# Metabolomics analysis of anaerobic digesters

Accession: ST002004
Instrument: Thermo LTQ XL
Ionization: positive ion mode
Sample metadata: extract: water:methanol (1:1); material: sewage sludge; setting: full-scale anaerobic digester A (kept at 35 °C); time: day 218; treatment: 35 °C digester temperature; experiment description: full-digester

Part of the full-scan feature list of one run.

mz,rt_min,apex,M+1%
256.954,16.17,1.1e4,-
177.007,16.17,8.7e3,-
60.057,16.18,1.1e4,-
200.019,16.20,1.7e4,-
105.042,16.20,1.4e4,-
158.996,16.21,2.5e5,-
255.939,16.21,1.8e4,-
158.996,16.23,2.4e5,-
171.149,16.23,6.3e4,-
192.052,16.24,1.3e4,-
124.087,16.26,3.0e4,-
64.015,16.27,3.3e5,-
279.159,16.27,2.5e4,-
163.132,16.27,9.1e3,-
158.001,16.27,8.6e3,-
325.073,16.29,2.7e4,-
77.071,16.29,2.1e4,-
158.985,16.29,1.7e4,-
212.086,16.29,1.4e4,-
139.989,16.29,1.4e4,-
138.938,16.29,1.2e4,-
358.011,16.29,1.2e4,-
194.719,16.29,1.1e4,-
257.967,16.29,8.8e3,-
256.939,16.30,1.0e5,-
120.966,16.30,3.2e4,-
146.094,16.30,3.0e4,-
196.918,16.30,2.8e4,-
166.116,16.30,1.9e4,-
124.094,16.30,1.9e4,-
289.112,16.30,1.0e4,-
81.520,16.30,9.1e3,-
277.477,16.30,9.1e3,-
135.101,16.30,8.7e3,-
414.321,16.30,8.1e3,-
287.116,16.32,1.3e5,-
164.103,16.32,3.4e4,-
163.968,16.32,3.0e4,-
294.895,16.32,1.0e4,-
164.107,16.33,1.1e5,-
200.019,16.33,3.2e4,-
256.950,16.33,1.8e4,-
98.975,16.33,1.6e4,-
200.031,16.33,1.0e4,-
191.022,16.33,9.4e3,-
159.999,16.33,8.9e3,-
114.091,16.35,2.7e4,-
100.112,16.36,9.2e3,-
458.347,16.39,8.3e3,-
316.960,16.41,2.1e4,-
479.276,16.41,1.3e4,-
141.113,16.41,1.1e4,-
82.970,16.41,9.1e3,-
64.015,16.42,3.6e5,-
287.116,16.42,1.2e5,-
146.093,16.44,2.4e4,-
98.975,16.44,1.9e4,-
104.107,16.44,1.7e4,-
255.989,16.44,1.2e4,-
200.019,16.45,2.2e4,-
326.067,16.45,1.7e4,-
463.301,16.45,9.8e3,-
181.978,16.47,9.3e3,-
358.367,16.47,9.1e3,-
200.018,16.48,3.3e4,-
286.120,16.48,2.3e4,-
158.012,16.50,1.4e5,-
118.086,16.50,1.5e4,-
302.305,16.50,9.2e3,-
164.098,16.51,1.6e4,-
74.096,16.53,3.8e5,3
64.015,16.53,3.3e5,-
88.075,16.53,2.0e5,-
325.072,16.53,2.9e4,-
164.100,16.53,2.0e4,-
200.013,16.53,8.3e3,-
101.070,16.54,3.7e4,-
59.061,16.54,2.7e4,-
338.967,16.54,2.5e4,-
256.953,16.54,1.6e4,-
185.021,16.54,1.0e4,-
282.013,16.54,9.0e3,-
139.991,16.54,8.2e3,-
114.091,16.56,2.2e4,-
193.142,16.56,1.4e4,-
288.117,16.56,1.2e4,-
204.994,16.57,2.4e4,-
166.116,16.57,1.4e4,-
165.109,16.59,3.6e5,-
200.996,16.59,1.6e4,-
223.005,16.59,1.4e4,-
168.122,16.59,1.3e4,-
354.941,16.60,2.7e4,-
158.986,16.60,1.7e4,-
90.525,16.60,1.6e4,-
192.052,16.60,1.2e4,-
435.250,16.60,8.4e3,-
414.321,16.62,9.7e3,-
99.091,16.63,2.0e4,-
298.994,16.63,9.6e3,-
81.987,16.65,3.5e4,-
101.071,16.65,2.9e4,-
326.067,16.65,2.1e4,-
200.028,16.65,1.8e4,-
64.015,16.66,3.6e5,-
268.096,16.67,3.2e4,-
141.113,16.69,1.1e4,-
253.939,16.70,9.3e3,-
317.988,16.72,9.3e3,-
306.264,16.72,8.6e3,-
479.276,16.73,1.2e4,-
88.075,16.75,2.2e5,-
118.086,16.75,1.8e4,-
165.109,16.78,3.8e5,-
114.091,16.78,2.0e4,-
98.975,16.78,1.7e4,-
288.117,16.78,1.4e4,-
164.127,16.78,8.2e3,-
195.122,16.78,8.2e3,-
207.159,16.81,1.4e4,-
294.895,16.81,1.3e4,-
75.099,16.81,1.2e4,-
261.130,16.81,9.3e3,-
197.955,16.81,8.5e3,-
181.028,16.82,3.9e5,-
204.995,16.82,1.9e4,-
135.101,16.82,8.2e3,-
158.153,16.84,1.3e4,-
208.990,16.84,8.5e3,-
60.045,16.85,1.0e4,-
81.987,16.88,3.1e4,-
358.367,16.88,9.0e3,-
89.071,16.90,9.4e3,-
181.979,16.90,8.1e3,-
144.982,16.91,5.3e4,-
200.027,16.91,2.1e4,-
164.093,16.91,9.1e3,-
166.106,16.93,2.4e5,-
114.091,16.93,2.6e4,-
164.079,16.93,2.3e4,-
164.140,16.93,2.2e4,-
192.052,16.93,1.1e4,-
458.346,16.93,1.1e4,-
324.061,16.93,9.7e3,-
87.091,16.94,1.6e4,-
268.097,16.96,3.2e4,25
176.139,16.96,1.3e4,-
181.028,16.99,3.6e5,-
99.092,16.99,1.4e4,-
66.150,16.99,1.0e4,-
158.996,17.00,1.7e5,-
463.302,17.00,8.3e3,-
298.994,17.00,8.1e3,-
101.071,17.02,3.1e4,-
165.965,17.02,1.7e4,-
254.938,17.02,1.2e4,-
155.154,17.02,8.6e3,-
307.488,17.02,8.1e3,-
120.966,17.03,2.4e4,-
164.122,17.03,1.6e4,-
163.132,17.03,1.0e4,-
112.895,17.05,1.4e4,-
325.069,17.05,1.4e4,-
192.052,17.05,1.3e4,-
212.086,17.05,9.6e3,-
104.992,17.06,8.3e3,-
64.015,17.08,3.4e5,-
218.033,17.08,1.8e5,-
98.975,17.08,2.3e4,-
204.141,17.08,1.3e4,-
130.491,17.08,1.2e4,-
306.264,17.08,9.7e3,-
200.019,17.09,2.0e4,-
167.963,17.09,1.2e4,-
194.716,17.09,8.4e3,-
164.106,17.12,1.0e5,-
146.980,17.12,3.1e4,-
286.120,17.12,2.5e4,-
286.107,17.12,2.3e4,-
206.991,17.12,1.5e4,-
289.113,17.12,1.4e4,-
139.990,17.12,9.2e3,-
135.101,17.12,8.1e3,-
81.987,17.14,2.2e4,-
157.974,17.14,9.8e3,-
288.121,17.14,9.1e3,-
140.001,17.15,3.8e5,-
200.028,17.15,1.0e4,-
479.277,17.15,8.3e3,-
419.276,17.17,1.0e4,-
77.004,17.17,9.7e3,-
105.042,17.18,1.2e4,-
309.099,17.18,1.1e4,-
370.295,17.18,1.0e4,-
158.996,17.19,1.7e5,-
267.172,17.19,1.4e4,-
149.023,17.19,9.5e3,-
325.072,17.21,2.3e4,-
278.955,17.21,1.0e4,-
140.002,17.22,3.7e5,-
74.096,17.22,3.4e5,-
177.007,17.22,8.2e3,-
81.988,17.24,2.7e4,-
326.067,17.24,2.3e4,-
414.953,17.24,2.2e4,-
124.087,17.24,2.0e4,-
213.934,17.24,1.5e4,-
287.117,17.25,1.6e5,-
146.094,17.25,3.2e4,-
326.065,17.25,1.4e4,-
298.994,17.25,1.0e4,-
164.081,17.25,1.0e4,-
158.987,17.25,1.0e4,-
164.140,17.25,1.0e4,-
286.099,17.27,8.7e3,-
164.119,17.28,2.1e4,-
165.050,17.28,1.4e4,-
164.140,17.30,1.3e4,-
200.042,17.30,1.1e4,-
302.305,17.30,9.6e3,-
253.939,17.30,8.1e3,-
141.005,17.31,1.0e4,-
138.938,17.31,9.8e3,-
100.112,17.31,9.1e3,-
158.984,17.33,1.6e4,-
75.099,17.33,1.2e4,-
158.154,17.34,1.1e4,-
155.154,17.34,9.2e3,-
88.075,17.36,2.0e5,-
286.106,17.36,2.2e4,-
83.060,17.36,1.1e4,-
81.988,17.37,2.6e4,-
164.125,17.37,1.3e4,-
358.367,17.37,9.8e3,-
130.492,17.37,8.3e3,-
140.002,17.39,3.9e5,-
237.944,17.39,3.6e4,-
196.917,17.39,2.1e4,-
98.975,17.39,1.6e4,-
243.287,17.39,1.1e4,-
168.122,17.39,1.1e4,-
277.477,17.39,9.2e3,-
192.052,17.40,9.5e3,-
164.106,17.42,1.1e5,-
200.018,17.42,1.8e4,-
195.122,17.42,9.4e3,-
157.974,17.42,8.9e3,-
146.093,17.43,3.7e4,-
114.091,17.43,3.4e4,-
325.073,17.43,2.6e4,-
118.086,17.43,2.1e4,-
294.929,17.43,9.6e3,-
139.990,17.43,8.9e3,-
59.061,17.45,2.3e4,-
164.120,17.45,2.2e4,-
237.979,17.45,9.9e3,-
164.107,17.46,1.1e5,-
286.106,17.46,2.3e4,-
200.019,17.48,1.6e4,-
112.895,17.48,1.3e4,-
109.076,17.48,1.3e4,-
130.157,17.48,1.0e4,-
81.520,17.48,9.8e3,-
175.001,17.48,8.2e3,-
241.528,17.49,1.9e4,-
74.096,17.51,3.2e5,-
120.966,17.51,2.2e4,-
256.951,17.51,1.1e4,-
155.154,17.51,1.1e4,-
99.091,17.52,1.9e4,-
64.015,17.54,3.1e5,-
192.052,17.54,1.1e4,-
81.987,17.55,2.7e4,-
172.152,17.55,1.1e4,-
269.101,17.55,1.0e4,-
268.103,17.57,2.1e4,-
305.087,17.57,1.6e4,-
149.117,17.57,1.1e4,-
158.984,17.58,1.4e4,-
60.057,17.58,1.2e4,-
306.263,17.60,1.3e4,-
294.929,17.60,8.1e3,-
286.125,17.61,1.0e4,-
164.140,17.63,1.5e4,-
463.302,17.63,9.0e3,-
151.096,17.64,1.8e4,-
141.005,17.64,1.2e4,-
168.122,17.64,9.6e3,-
82.970,17.64,8.8e3,-
83.060,17.64,8.6e3,-
64.015,17.66,2.6e5,-
158.996,17.66,1.2e5,-
309.099,17.66,9.1e3,-
164.090,17.66,9.1e3,-
104.992,17.66,8.5e3,-
288.117,17.67,1.3e4,-
286.122,17.69,2.7e4,-
212.086,17.69,9.9e3,-
140.001,17.70,3.4e5,-
164.107,17.70,1.2e5,-
200.027,17.70,1.7e4,-
77.071,17.70,1.5e4,-
193.143,17.70,1.5e4,-
316.001,17.70,1.3e4,-
458.347,17.70,1.1e4,-
414.321,17.70,8.9e3,-
286.107,17.72,2.7e4,-
200.019,17.72,2.0e4,-
165.050,17.72,1.1e4,-
183.047,17.73,3.2e4,-
158.985,17.73,1.2e4,-
146.980,17.75,3.1e4,-
211.505,17.75,9.0e3,-
146.094,17.76,2.4e4,-
164.079,17.76,2.3e4,-
98.975,17.76,1.2e4,-
326.068,17.80,1.7e4,-
124.087,17.80,1.5e4,-
204.141,17.82,1.5e4,-
100.112,17.82,9.7e3,-
138.938,17.83,9.8e3,-
81.987,17.85,2.9e4,-
141.005,17.85,1.0e4,-
109.076,17.85,8.1e3,-
286.120,17.86,3.5e4,-
165.107,17.86,2.6e4,-
164.140,17.86,2.3e4,-
200.019,17.86,1.7e4,-
166.116,17.86,1.3e4,-
105.042,17.86,1.2e4,-
130.156,17.86,9.3e3,-
98.975,17.88,1.4e4,-
168.122,17.89,8.2e3,-
202.027,17.91,9.4e3,-
77.004,17.91,8.1e3,-
463.303,17.92,8.2e3,-
325.073,17.94,2.7e4,-
220.021,17.94,1.1e4,-
223.005,17.94,8.5e3,-
59.061,17.98,2.7e4,-
149.117,17.98,1.3e4,-
155.154,17.98,9.8e3,-
141.005,17.98,9.8e3,-
164.107,18.00,1.1e5,-
140.001,18.03,3.1e5,-
354.907,18.03,1.7e4,-
164.089,18.03,9.0e3,-
75.099,18.04,1.0e4,-
326.067,18.06,2.2e4,-
164.140,18.06,1.9e4,-
200.019,18.06,9.0e3,-
288.117,18.07,1.6e4,-
74.096,18.09,3.3e5,-
64.015,18.09,2.6e5,-
268.098,18.09,1.7e4,-
112.895,18.09,1.3e4,-
172.152,18.09,8.2e3,-
81.988,18.10,2.8e4,-
164.090,18.10,8.6e3,-
146.094,18.12,1.8e4,-
98.975,18.13,1.2e4,-
89.071,18.13,9.4e3,-
316.001,18.13,9.2e3,-
158.984,18.15,1.7e4,-
212.086,18.15,1.4e4,-
164.094,18.15,1.1e4,-
286.120,18.18,2.4e4,-
193.142,18.18,1.2e4,-
166.106,18.19,2.8e5,-
180.978,18.19,3.0e4,-
170.128,18.19,1.6e4,-
80.993,18.19,9.9e3,-
195.122,18.19,9.7e3,-
105.042,18.21,1.0e4,-
267.172,18.22,1.3e4,-
193.144,18.22,9.6e3,-
141.005,18.22,8.3e3,-
172.133,18.22,8.2e3,-
123.091,18.24,3.8e5,-
98.975,18.24,1.0e4,-
391.284,18.25,1.7e4,-
458.346,18.25,9.8e3,-
157.974,18.25,9.4e3,-
164.114,18.28,9.1e4,-
164.095,18.28,1.5e4,-
164.124,18.28,1.3e4,-
324.061,18.28,1.3e4,-
338.967,18.28,9.6e3,-
325.072,18.30,1.9e4,-
287.116,18.31,1.9e5,-
289.113,18.31,1.2e4,-
81.520,18.31,8.6e3,-
98.975,18.33,1.1e4,-
83.060,18.33,1.0e4,-
164.106,18.34,1.1e5,-
81.988,18.34,3.1e4,-
286.127,18.34,1.2e4,-
99.091,18.36,1.5e4,-
89.071,18.36,8.6e3,-
414.320,18.37,1.0e4,-
